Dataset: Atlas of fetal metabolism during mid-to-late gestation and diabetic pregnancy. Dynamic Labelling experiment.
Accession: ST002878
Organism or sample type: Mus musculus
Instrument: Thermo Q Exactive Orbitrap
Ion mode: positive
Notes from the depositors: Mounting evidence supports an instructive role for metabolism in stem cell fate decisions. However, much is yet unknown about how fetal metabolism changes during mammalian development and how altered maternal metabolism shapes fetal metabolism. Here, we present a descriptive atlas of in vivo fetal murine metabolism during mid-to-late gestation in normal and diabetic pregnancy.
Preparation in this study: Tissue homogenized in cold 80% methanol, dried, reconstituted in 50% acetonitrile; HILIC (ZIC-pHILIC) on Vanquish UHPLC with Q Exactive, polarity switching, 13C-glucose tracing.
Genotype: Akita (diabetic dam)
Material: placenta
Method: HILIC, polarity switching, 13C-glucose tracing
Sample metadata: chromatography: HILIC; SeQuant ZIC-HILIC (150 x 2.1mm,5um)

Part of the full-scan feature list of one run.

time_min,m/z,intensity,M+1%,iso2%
3.83,253.1281,1.3e4,-,-
3.83,188.0911,1.3e4,-,-
3.83,291.0476,1.2e4,-,-
3.83,212.1080,1.0e4,-,-
3.83,277.1980,1.0e4,-,-
3.83,93.0700,9.6e3,-,-
3.83,105.0699,9.5e3,-,-
3.83,244.0886,9.2e3,-,-
3.83,320.0949,8.7e3,-,-
3.83,332.1198,8.0e3,-,-
3.83,110.0601,7.6e3,-,-
3.83,227.1016,7.3e3,-,-
3.83,226.0677,7.2e3,-,-
3.83,186.0867,6.8e3,-,-
3.83,325.1525,6.4e3,-,-
3.83,85.0763,6.1e3,-,-
3.83,82.9452,6.1e3,-,-
3.83,215.1018,6.0e3,-,-
3.83,101.0169,5.9e3,-,-
3.83,227.1997,5.9e3,-,-
3.83,96.0792,3.9e3,-,-
3.89,187.1071,5.8e4,-,-
3.89,226.0812,4.8e4,-,-
3.89,161.0915,4.6e4,-,-
3.89,136.0478,4.0e4,-,-
3.89,115.0631,3.3e4,-,-
3.89,222.1066,2.5e4,-,-
3.89,158.1260,2.1e4,-,-
3.89,114.0702,2.1e4,-,-
3.89,217.1173,2.0e4,-,-
3.89,124.0867,1.9e4,-,-
3.89,202.0704,1.6e4,-,-
3.89,114.0628,1.6e4,-,-
3.89,267.1327,1.5e4,-,-
3.89,274.0907,1.3e4,-,-
3.89,152.0217,1.0e4,-,-
3.89,163.0416,1.0e4,-,-
3.89,100.0394,5.8e3,-,-
3.89,167.0690,5.5e3,-,-
3.94,158.1102,6.2e4,-,-
3.94,248.0631,2.0e4,-,-
3.94,158.1063,1.6e4,-,-
3.94,212.0738,1.2e4,-,-
3.94,601.3318,1.1e4,-,-
3.94,264.0369,1.0e4,-,-
3.94,158.1382,8.1e3,-,-
3.94,101.0598,7.9e3,-,-
3.94,227.1381,6.7e3,-,-
3.94,218.1098,6.3e3,-,-
3.94,292.1011,6.1e3,-,-
3.94,83.0858,6.0e3,-,-
3.94,327.0767,5.7e3,-,-
3.94,112.1254,4.2e3,-,-
4.00,189.0725,2.9e4,-,-
4.00,159.1141,2.9e4,-,-
4.00,255.1328,2.8e4,-,-
4.00,113.0345,2.1e4,-,-
4.00,289.0393,1.3e4,-,-
4.00,269.0733,7.8e3,-,-
4.00,117.0697,6.3e3,-,-
4.00,170.0919,5.7e3,-,-
4.00,109.0760,4.6e3,-,-
4.05,318.1896,7.6e4,19,-
4.05,88.0760,7.4e4,-,-
4.05,229.1537,5.8e4,14,-
4.05,137.0386,3.7e4,-,-
4.05,191.1019,3.0e4,-,-
4.05,141.0653,2.8e4,-,-
4.05,137.0372,1.7e4,-,-
4.05,152.0468,1.6e4,-,-
4.05,315.2265,1.2e4,-,-
4.05,208.1172,1.1e4,-,-
4.05,250.8906,1.0e4,-,-
4.05,257.0858,8.4e3,-,-
4.05,169.0853,8.0e3,-,-
4.05,288.1428,7.8e3,-,-
4.05,346.1091,7.6e3,-,-
4.05,177.0540,7.2e3,-,-
4.05,198.1119,6.8e3,-,-
4.05,139.0580,6.7e3,-,-
4.05,115.0501,6.6e3,-,-
4.05,290.8832,6.3e3,-,-
4.05,218.1017,5.1e3,-,-
4.10,289.1745,2.0e4,-,-
4.10,227.1129,1.4e4,-,-
4.10,192.1376,1.2e4,-,-
4.10,192.0859,1.2e4,-,-
4.10,143.1175,1.0e4,-,-
4.10,146.9251,9.0e3,-,-
4.10,420.3167,8.5e3,-,-
4.10,366.2087,7.3e3,-,-
4.10,336.0687,6.9e3,-,-
4.10,290.2675,6.9e3,-,-
4.16,280.1378,6.1e4,13,-
4.16,295.0649,5.6e4,-,-
4.16,148.0599,5.1e4,-,-
4.16,106.0499,4.7e4,-,-
4.16,298.1132,3.3e4,-,-
4.16,119.0351,3.2e4,-,-
4.16,171.0759,2.6e4,-,-
4.16,148.0964,2.0e4,-,-
4.16,181.0091,1.9e4,-,-
4.16,110.0349,1.8e4,-,-
4.16,312.1097,1.6e4,-,-
4.16,220.9489,1.3e4,-,-
4.16,286.1577,1.2e4,-,-
4.16,133.0600,1.2e4,-,-
4.16,140.1066,9.6e3,-,-
4.16,230.2469,9.5e3,-,-
4.16,88.0396,8.6e3,-,-
4.16,246.1326,6.8e3,-,-
4.16,462.1440,5.8e3,-,-
4.21,268.1393,6.7e4,-,-
4.21,231.0731,6.7e4,-,-
4.21,144.0652,6.4e4,-,-
4.21,189.0864,5.9e4,15,-
4.21,94.0653,5.3e4,-,-
4.21,120.0442,3.6e4,-,-
4.21,163.0860,3.3e4,-,-
4.21,165.0857,3.1e4,-,-
4.21,212.1049,3.1e4,-,-
4.21,216.0574,3.0e4,-,-
4.21,212.0838,3.0e4,-,-
4.21,176.9992,3.0e4,-,-
4.21,172.0597,3.0e4,-,-
4.21,253.0550,2.8e4,-,-
4.21,262.1277,2.5e4,-,-
4.21,222.0130,2.4e4,-,-
4.21,166.0468,2.4e4,-,-
4.21,168.0683,2.3e4,-,-
4.21,163.0727,2.0e4,-,-
4.21,188.1751,1.8e4,-,-
4.21,212.0860,1.8e4,-,-
4.21,160.0243,1.6e4,-,-
4.21,221.1123,1.6e4,-,-
4.21,150.0547,1.5e4,-,-
4.21,201.0863,1.1e4,-,-
4.21,208.0595,1.1e4,-,-
4.21,113.1184,9.9e3,-,-
4.21,196.0963,9.5e3,-,-
4.21,292.0342,8.9e3,-,-
4.21,135.1165,7.5e3,-,-
4.21,302.1198,7.3e3,-,-
4.21,196.0797,6.1e3,-,-
4.21,213.1589,6.0e3,-,-
4.27,146.0594,6.6e4,-,-
4.27,132.1068,4.9e4,-,-
4.27,132.0974,3.9e4,-,-
4.27,129.0655,3.2e4,-,-
4.27,329.1408,2.3e4,-,-
4.27,302.3039,2.3e4,-,-
4.27,174.0546,2.0e4,-,-
4.27,211.0681,1.7e4,-,-
4.27,132.0944,1.6e4,-,-
4.27,87.0937,1.3e4,-,-
4.27,86.9089,1.0e4,-,-
4.32,300.2884,5.1e4,-,-
4.32,174.1119,3.2e4,-,-
4.32,192.0391,2.3e4,-,-
4.32,213.1226,2.2e4,-,-
4.32,180.1012,2.1e4,-,-
4.32,147.0759,2.1e4,-,-
4.32,144.0897,1.6e4,-,-
4.32,232.0313,1.5e4,-,-
4.32,370.2319,1.4e4,-,-
4.32,205.0810,7.9e3,-,-
4.38,144.1092,5.1e4,-,-
4.38,387.1516,1.2e4,-,-
4.44,256.0958,6.7e4,-,-
4.44,233.0410,3.3e4,-,-
4.44,157.0603,2.8e4,-,-
4.44,102.0663,2.4e4,-,-
4.44,84.9115,2.3e4,-,-
4.44,266.0527,2.2e4,-,-
4.44,84.0804,2.1e4,-,-
4.44,94.9298,1.2e4,-,-
4.49,421.1718,3.4e4,-,-
4.49,106.0863,2.8e4,-,-
4.49,209.0680,2.8e4,-,-
4.54,102.0551,7.1e4,-,-
4.54,194.0217,7.0e4,-,-
4.70,313.0505,6.4e4,-,-
4.95,112.1138,7.6e4,-,-
5.05,95.0857,8.0e4,-,-
5.11,186.1119,7.9e4,-,-
5.11,245.1850,6.9e4,-,-
5.11,275.1590,5.9e4,-,-
5.11,90.0916,4.1e4,-,-
5.11,144.9817,3.1e4,-,-
5.11,174.1119,2.1e4,-,-
5.11,243.1078,1.4e4,-,-
5.11,244.0781,1.3e4,-,-
5.11,89.0600,1.0e4,-,-
5.16,88.0760,8.1e4,-,-
5.16,162.1119,7.4e4,-,-
5.16,239.1380,5.8e4,-,-
5.16,204.0860,5.7e4,-,-
5.16,155.0422,4.8e4,-,-
5.16,186.0755,3.2e4,-,-
5.16,126.1023,2.1e4,-,-
